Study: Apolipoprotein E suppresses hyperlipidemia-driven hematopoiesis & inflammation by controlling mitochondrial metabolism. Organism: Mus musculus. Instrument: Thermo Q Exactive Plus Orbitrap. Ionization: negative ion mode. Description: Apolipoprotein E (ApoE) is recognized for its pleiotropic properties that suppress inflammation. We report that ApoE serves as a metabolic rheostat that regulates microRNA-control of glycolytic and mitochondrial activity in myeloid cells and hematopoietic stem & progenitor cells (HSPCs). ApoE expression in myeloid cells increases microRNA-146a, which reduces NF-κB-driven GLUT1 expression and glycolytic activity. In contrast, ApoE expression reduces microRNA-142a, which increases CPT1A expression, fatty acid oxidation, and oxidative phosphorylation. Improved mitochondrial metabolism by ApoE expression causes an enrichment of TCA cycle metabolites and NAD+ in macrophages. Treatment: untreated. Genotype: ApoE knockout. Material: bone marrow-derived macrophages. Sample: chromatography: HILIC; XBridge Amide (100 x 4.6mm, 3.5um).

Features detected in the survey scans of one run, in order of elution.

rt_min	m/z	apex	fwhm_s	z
7.02	257.1396	5.0e5	33	-
7.02	526.1655	1.4e5	10	-
7.05	185.0224	5.5e4	19	-
7.13	139.9847	1.4e5	19	-
7.16	157.0275	1.8e5	16	-
7.16	181.0720	6.2e4	19	-
7.22	201.0531	6.1e4	29	-
7.22	147.0472	5.5e4	14	-
7.22	765.3441	3.4e4	14	-
7.25	159.0245	5.9e4	17	-
7.28	132.8680	6.4e5	17	-
7.28	225.0244	5.2e4	18	-
7.31	164.0718	6.8e5	5	-
7.31	98.9839	1.1e5	62	-
7.34	151.0263	5.8e5	16	1
7.34	203.0828	1.5e5	14	-
7.37	357.0622	1.2e5	9	-
7.42	423.1238	3.2e5	10	1
7.42	459.1001	1.4e5	9	-
7.42	461.0970	4.1e4	7	-
7.45	200.0485	3.8e5	15	-
7.45	243.1239	2.8e5	14	1
7.45	239.0595	2.2e5	17	1
7.45	355.9195	3.9e4	29	-
7.48	202.0456	1.3e5	14	-
7.48	91.9669	9.8e4	41	-
7.48	426.3230	8.2e4	33	-
7.48	110.9169	5.8e4	38	-
7.48	205.1083	3.5e4	12	-
7.51	174.0460	5.9e5	7	-
7.51	187.0614	4.6e5	14	1
7.51	176.0430	3.6e5	7	-
7.51	152.0024	1.5e5	17	-
7.51	159.9471	1.3e5	35	-
7.51	461.9912	1.3e5	40	-
7.51	445.3220	9.3e4	36	-
7.51	444.6566	7.5e4	33	-
7.51	677.0042	6.2e4	31	-
7.51	658.6682	5.7e4	33	-
7.51	146.9671	5.4e4	40	-
7.51	223.0380	5.3e4	12	-
7.51	698.0007	4.9e4	26	-
7.51	587.9950	4.3e4	28	-
7.51	200.9514	4.3e4	26	-
7.51	358.9128	3.6e4	22	-
7.51	134.8968	3.5e4	10	-
7.54	694.0064	1.5e5	31	-
7.54	426.9888	9.7e4	34	-
7.54	552.6588	9.2e4	33	-
7.54	553.9921	7.8e4	19	-
7.54	837.0156	6.0e4	27	3
7.54	641.6661	5.9e4	20	-
7.54	784.3433	4.8e4	33	-
7.54	257.1033	3.9e4	7	-
7.54	211.1340	3.6e4	12	-
7.57	498.3250	2.1e5	36	-
7.57	128.0298	1.8e5	25	-
7.57	500.9876	1.1e5	40	-
7.57	409.1083	4.9e4	7	-
7.60	407.9895	1.6e5	33	-
7.60	694.6719	1.5e5	34	-
7.60	428.3200	1.2e5	33	-
7.60	480.6569	8.9e4	14	-
7.60	488.4928	7.9e4	33	-
7.60	551.3276	7.8e4	19	-
7.60	678.3358	6.7e4	15	-
7.60	642.3319	6.6e4	20	-
7.60	658.0029	6.1e4	22	-
7.60	462.3239	6.0e4	27	-
7.60	643.6625	5.8e4	12	-
7.60	271.1188	5.4e4	8	-
7.60	463.6554	4.9e4	20	-
7.60	679.0010	4.7e4	19	-
7.60	675.6733	4.4e4	12	-
7.60	447.3186	4.2e4	33	-
7.60	519.9866	4.2e4	33	-
7.60	502.3195	3.7e4	17	-
7.62	458.1066	9.7e5	9	1
7.62	330.4816	2.7e5	36	-
7.62	460.9927	1.5e5	33	-
7.62	436.4881	1.2e5	34	-
7.62	435.4896	1.0e5	29	-
7.62	836.0174	8.1e4	22	-
7.62	225.9995	7.9e4	8	-
7.62	481.3225	7.3e4	33	-
7.62	518.6550	6.0e4	24	-
7.62	138.0199	5.4e4	9	-
7.62	676.3380	5.0e4	31	-
7.62	408.6548	5.0e4	12	-
7.62	732.0044	4.9e4	14	-
7.62	380.4894	4.7e4	31	-
7.62	514.6613	4.4e4	22	-
7.62	692.0087	4.1e4	26	-
7.62	588.6606	4.0e4	22	-
7.62	275.4810	3.9e4	26	-
7.62	595.4986	3.8e4	19	-
7.62	300.9842	3.3e4	24	-
7.65	515.3269	6.7e4	22	-
7.65	660.6653	6.4e4	17	-
7.65	513.9956	5.1e4	19	-
